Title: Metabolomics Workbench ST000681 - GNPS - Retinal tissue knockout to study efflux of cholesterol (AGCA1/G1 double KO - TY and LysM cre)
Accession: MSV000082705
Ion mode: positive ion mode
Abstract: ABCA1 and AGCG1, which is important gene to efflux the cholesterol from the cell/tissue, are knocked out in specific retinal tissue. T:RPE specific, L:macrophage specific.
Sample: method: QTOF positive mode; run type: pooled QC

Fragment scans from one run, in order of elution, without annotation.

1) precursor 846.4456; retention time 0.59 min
+++, >50% | 415.2115; 432.2379
++, 10-50% | 119.0852; 281.1383; 846.4447
+, <10% | 135.0801; 295.1177; 397.2017; 413.8969; 416.8539

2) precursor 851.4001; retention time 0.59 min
+++, >50% | 437.1937; 851.3998
++, 10-50% | 415.2127
+, <10% | 281.1392; 435.8078

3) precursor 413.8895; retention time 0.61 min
+++, >50% | 286.1453
++, 10-50% | 201.0553; 397.2034
+, <10% | 88.1127; 119.0847; 143.0457; 171.0434; 379.2826; 397.2615; 397.3013

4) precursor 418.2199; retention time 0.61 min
+++, >50% | 119.0859; 120.0894; 286.1443
++, 10-50% | 121.0933; 201.0539; 397.1998; 418.2223
+, <10% | 122.0930; 135.0798; 171.0443

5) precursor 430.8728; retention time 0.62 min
+++, >50% | 133.0650; 286.1449; 418.2263
++, 10-50% | 119.0855; 120.0894; 135.0788; 201.0557; 297.1385; 397.1999; 401.1926

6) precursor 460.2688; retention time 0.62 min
+++, >50% | 438.1984
++, 10-50% | 119.0850; 460.2708
+, <10% | 135.0806; 415.2127; 443.2073

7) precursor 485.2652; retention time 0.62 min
+++, >50% | 438.1983
++, 10-50% | 71.0618; 415.2149; 460.2667; 485.2711
+, <10% | 135.0789; 281.1436; 443.2092

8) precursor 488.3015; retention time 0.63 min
+++, >50% | 438.1980; 488.3004
++, 10-50% | 74.0981; 415.2141; 460.2694; 485.2651
+, <10% | 119.0839; 281.1402; 443.2069; 485.1519

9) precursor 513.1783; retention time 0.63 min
+++, >50% | 503.3202
++, 10-50% | 438.1989; 488.3023; 513.1813
+, <10% | 99.0917; 415.2116; 453.1589; 460.2728; 471.1677; 485.2713

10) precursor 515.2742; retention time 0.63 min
+++, >50% | 503.3218; 513.1807
++, 10-50% | 101.1079; 438.1965; 471.1662; 488.3044
+, <10% | 415.2137; 453.1606; 460.2756; 515.2802

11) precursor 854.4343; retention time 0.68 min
+++, >50% | 437.1940; 438.1977; 439.2008; 440.2032

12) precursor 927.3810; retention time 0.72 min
+++, >50% | 453.1682
++, 10-50% | 513.1806; 867.3657; 927.3870
+, <10% | 437.1921; 471.1661

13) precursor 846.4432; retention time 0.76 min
+++, >50% | 415.2126
++, 10-50% | 119.0857; 281.1393; 432.2394; 846.4462
+, <10% | 135.0805; 295.1186; 397.2032; 473.2691

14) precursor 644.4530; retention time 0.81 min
+++, >50% | 230.2477
++, 10-50% | 387.1943; 644.4551
+, <10% | 175.0149; 314.1253; 331.1313; 370.1861

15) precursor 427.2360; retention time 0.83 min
+++, >50% | 290.2687; 427.2359
++, 10-50% | 59.0620; 242.2472
+, <10% | 410.2888

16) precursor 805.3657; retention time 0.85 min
+++, >50% | 437.1942
++, 10-50% | 391.1770; 805.3751
+, <10% | 427.2370; 429.2292; 429.3222

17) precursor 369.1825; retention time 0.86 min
+++, >50% | 313.1220; 369.1826
++, 10-50% | 83.0502; 133.0637; 173.0968; 175.0199; 187.0023; 257.0585; 299.2608
+, <10% | 299.1488

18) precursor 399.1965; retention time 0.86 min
+++, >50% | 313.1210; 369.1823
++, 10-50% | 119.0856; 173.0953; 175.0118; 257.0565; 287.0696; 299.1490; 343.1293; 399.1981

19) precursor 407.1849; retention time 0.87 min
+++, >50% | 407.1837
++, 10-50% | 313.1212; 343.1321; 369.1822; 399.2029
+, <10% | 227.0482; 287.0710; 299.1513; 369.2939; 399.2603

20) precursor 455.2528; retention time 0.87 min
+++, >50% | 59.0623; 397.2021; 455.2556
++, 10-50% | 263.1285; 407.1822; 414.2301; 443.2555
+, <10% | 313.1254; 369.1812; 443.3371

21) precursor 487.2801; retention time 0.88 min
+++, >50% | 456.2719; 487.2822
++, 10-50% | 59.0624; 397.1975; 403.3227; 421.3303; 439.3415; 455.1699; 455.2531; 456.1712

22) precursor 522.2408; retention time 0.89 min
+++, >50% | 449.1490
++, 10-50% | 393.0861; 487.3361; 522.2407
+, <10% | 260.9915; 337.0233; 455.2561; 456.2737; 487.2797; 505.2219

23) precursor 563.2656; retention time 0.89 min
+++, >50% | 449.1498
++, 10-50% | 337.0247; 393.0868; 522.2399; 563.2655
+, <10% | 59.0623; 260.9912; 487.2836; 487.3415; 505.2246

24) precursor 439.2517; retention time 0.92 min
+++, >50% | 163.0747
++, 10-50% | 119.0853; 343.1545
+, <10% | 133.0638; 261.1128; 360.1828; 421.3293

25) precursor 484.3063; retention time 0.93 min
+++, >50% | 439.1992; 484.3073
++, 10-50% | 88.1125; 403.3573; 413.3407; 431.3534; 449.3626; 467.3729
+, <10% | 343.1559; 389.3450

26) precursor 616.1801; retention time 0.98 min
+++, >50% | 616.1784
++, 10-50% | 557.1637
+, <10% | 133.0847; 274.2737; 453.3587; 459.2817; 498.1518; 556.2705; 581.4084; 599.4387

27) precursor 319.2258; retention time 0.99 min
+++, >50% | 133.0638; 251.1913; 257.2662
++, 10-50% | 149.0221; 181.0894; 251.1261; 319.2247
+, <10% | 233.1931; 251.0473; 284.2673

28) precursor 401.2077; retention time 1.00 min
+++, >50% | 59.0624; 319.3033
++, 10-50% | 88.1126; 257.2650; 319.2219; 401.2112
+, <10% | 133.0647; 134.0672; 234.1224; 251.1914

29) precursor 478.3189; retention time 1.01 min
+++, >50% | 478.3187
++, 10-50% | 457.2534; 467.3685
+, <10% | 319.3044; 401.2067; 403.3609; 413.3429; 431.3473; 449.3595; 467.1879

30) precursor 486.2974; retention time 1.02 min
+++, >50% | 478.3200
++, 10-50% | 457.2548; 486.3000
+, <10% | 88.1125; 415.3555; 433.3678; 434.2549; 451.3702; 467.3720; 469.3823

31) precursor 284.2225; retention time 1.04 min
+++, >50% | 274.2737
++, 10-50% | 150.0262; 151.0280; 207.1729; 235.1689
+, <10% | 149.0219; 256.2628; 267.1915; 281.1704; 284.2247

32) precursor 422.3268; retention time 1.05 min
+++, >50% | 321.2401; 391.1801; 422.3257
++, 10-50% | 133.0622; 149.0224; 187.1101; 233.1149; 274.2741; 391.2859; 400.2469

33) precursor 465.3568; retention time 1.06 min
+++, >50% | 321.2439; 422.3246
++, 10-50% | 274.2764; 391.1820; 391.2038; 400.2403; 400.3405; 422.2144; 430.2452; 430.3100

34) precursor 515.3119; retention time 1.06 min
+++, >50% | 494.3237
++, 10-50% | 184.0726; 515.3101
+, <10% | 59.0618; 476.3152

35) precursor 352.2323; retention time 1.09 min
+++, >50% | 318.3017; 335.1267
++, 10-50% | 256.2646; 301.1414
+, <10% | 74.0977; 300.2906; 335.2299; 335.2530; 335.2745

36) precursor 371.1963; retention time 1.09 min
+++, >50% | 59.0629; 335.1270
++, 10-50% | 301.1427; 318.2973; 337.2280; 371.1966
+, <10% | 256.2650; 309.2261; 335.2604; 354.2537

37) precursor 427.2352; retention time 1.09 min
+++, >50% | 59.0623; 318.2982; 335.1288; 427.2366
++, 10-50% | 301.1434; 337.2251; 352.2342; 354.2447; 371.2073; 371.3019

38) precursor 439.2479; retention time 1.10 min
+++, >50% | 318.2968; 335.1256; 427.2372
++, 10-50% | 119.0851; 301.1436; 337.2260; 354.2523; 371.2018; 410.2935; 427.3339

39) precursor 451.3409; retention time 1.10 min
+++, >50% | 301.1390; 318.3035; 335.1242; 427.2375; 439.2003
++, 10-50% | 337.2231; 371.1917; 439.2360; 439.3140; 439.3455

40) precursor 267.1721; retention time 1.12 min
+++, >50% | 98.9840; 235.1692
++, 10-50% | 155.0468; 211.1057; 267.1686
+, <10% | 57.0722; 133.0616; 179.1034; 218.1062; 250.1752

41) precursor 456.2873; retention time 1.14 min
+++, >50% | 397.2024
++, 10-50% | 59.0616; 156.1382; 207.1017; 263.1294; 299.1601; 399.2513; 399.3297; 456.2867
+, <10% | 199.0713

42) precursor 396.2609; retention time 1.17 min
+++, >50% | 383.3325
++, 10-50% | 301.1442; 357.2648; 379.3017
+, <10% | 133.0629; 133.0849; 239.1514; 251.2026; 379.2307; 383.1978

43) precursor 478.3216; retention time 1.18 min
+++, >50% | 424.3422
++, 10-50% | 337.2723; 425.3105; 442.3414; 478.3176
+, <10% | 397.2018; 398.3215; 426.3471; 431.3609; 449.3635

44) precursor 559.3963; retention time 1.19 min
+++, >50% | 482.3250
++, 10-50% | 184.0727; 424.3414; 559.3935
+, <10% | 299.2601; 337.2733; 442.3388; 447.3439; 464.3152; 478.3192

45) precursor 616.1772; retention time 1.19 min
+++, >50% | 507.2487; 566.3217
++, 10-50% | 482.3259; 616.1780
+, <10% | 146.9804; 383.2538; 557.1628; 559.3980

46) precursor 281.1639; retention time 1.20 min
+++, >50% | 149.0235; 150.0257; 151.0284
++, 10-50% | 207.0937; 212.2378; 272.2582; 281.1634
+, <10% | 121.0259; 122.0328; 255.2299

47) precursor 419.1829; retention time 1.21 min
+++, >50% | 149.0235
++, 10-50% | 151.0268; 167.0332; 272.2620; 366.2628; 391.2749; 419.1859
+, <10% | 150.0296; 212.2331; 281.1566

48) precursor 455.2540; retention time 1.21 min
+++, >50% | 59.0624; 149.0223; 419.1830
++, 10-50% | 366.2469; 366.2715; 391.1989; 391.2705; 391.2874; 419.3078; 455.2578

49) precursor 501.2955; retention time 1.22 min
+++, >50% | 494.3262
++, 10-50% | 184.0730; 476.3172
+, <10% | 59.0623; 501.2959

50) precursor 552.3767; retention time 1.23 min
+++, >50% | 483.2495; 542.3229
++, 10-50% | 494.3247
+, <10% | 146.9806; 184.0730; 337.2726

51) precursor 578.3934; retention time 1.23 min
+++, >50% | 520.3405
++, 10-50% | 184.0731; 542.3229; 578.3946
+, <10% | 483.2486; 494.3258; 502.3311

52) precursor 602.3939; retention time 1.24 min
+++, >50% | 544.3406
++, 10-50% | 184.0728; 520.3409; 521.3438; 531.2484; 590.3235; 602.3951
+, <10% | 526.3300; 579.3961

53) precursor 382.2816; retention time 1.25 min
+++, >50% | 249.1642; 351.2410; 368.2671
++, 10-50% | 59.0503; 87.0446; 115.0742; 231.1607; 233.1797; 314.2113; 314.2315

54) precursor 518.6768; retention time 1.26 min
+++, >50% | 184.0735; 395.2616; 412.2895; 473.3620; 491.3731; 508.3332
++, 10-50% | 351.2373; 368.2545; 382.2552; 508.3658

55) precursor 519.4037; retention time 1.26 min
+++, >50% | 184.0742; 382.2489; 382.2787; 412.2949; 508.3383
++, 10-50% | 159.0649; 473.3660; 483.3766; 491.3707; 501.3886

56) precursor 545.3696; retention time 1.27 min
+++, >50% | 184.0729; 522.3484
++, 10-50% | 104.1071; 185.0755; 527.3348
+, <10% | 105.1102; 124.9997; 504.3339; 524.3504; 543.6144

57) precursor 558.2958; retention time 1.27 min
+++, >50% | 545.3455
++, 10-50% | 184.0730; 558.2974
+, <10% | 185.0761; 499.2235; 522.3453; 527.3372

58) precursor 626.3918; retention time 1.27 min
+++, >50% | 545.3444; 558.2952
++, 10-50% | 184.0730; 568.3420
+, <10% | 185.0766; 499.2256; 527.3311; 550.3378; 558.4338; 626.3993

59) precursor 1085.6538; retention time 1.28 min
+++, >50% | 1061.6620; 1085.6606
++, 10-50% | 542.3236; 1039.6844
+, <10% | 483.2480; 566.3228

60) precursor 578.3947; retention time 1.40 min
+++, >50% | 520.3398
++, 10-50% | 184.0722; 483.2495; 542.3228; 578.3934
+, <10% | 451.1647; 502.3291
